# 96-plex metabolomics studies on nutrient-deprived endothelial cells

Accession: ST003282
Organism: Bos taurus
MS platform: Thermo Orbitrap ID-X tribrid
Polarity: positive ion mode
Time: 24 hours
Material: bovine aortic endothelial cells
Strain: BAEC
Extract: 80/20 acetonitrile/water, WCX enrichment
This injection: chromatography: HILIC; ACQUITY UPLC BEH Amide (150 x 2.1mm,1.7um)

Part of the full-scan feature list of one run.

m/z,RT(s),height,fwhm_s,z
209.238,556,5.7e6,14,-
211.233,556,1.9e6,9,-
208.213,556,1.6e6,6,-
209.232,556,1.2e6,18,-
213.250,557,7.7e6,10,-
207.210,557,3.6e6,7,-
209.219,557,2.5e6,6,-
210.242,557,2.3e6,4,-
207.213,557,1.4e6,5,-
208.229,558,1.1e7,14,-
208.231,558,5.6e6,13,-
209.225,558,5.1e6,8,-
210.229,558,4.3e6,8,-
212.235,558,1.0e6,6,-
212.247,559,7.4e6,7,-
211.250,559,4.1e6,10,-
212.244,559,3.0e6,9,-
211.237,559,2.6e6,8,1
210.241,559,2.1e6,13,-
213.263,559,1.7e6,10,1
212.256,559,1.6e6,13,-
212.262,559,1.1e6,11,-
211.235,560,3.7e6,8,1
207.225,560,2.6e6,11,-
209.235,560,1.6e6,15,-
207.222,560,1.1e6,11,-
209.227,561,4.1e6,15,-
214.245,562,1.1e7,9,-
215.252,562,8.3e6,4,-
207.210,562,3.5e6,7,-
208.216,564,8.5e6,5,-
210.231,564,2.4e6,10,-
213.265,564,1.1e6,18,-
213.250,565,5.7e6,8,1
211.250,565,2.6e6,6,-
211.238,565,2.5e6,7,-
211.235,565,2.3e6,6,1
209.220,566,1.8e6,7,1
211.239,567,1.8e6,4,-
208.216,568,5.0e6,7,-
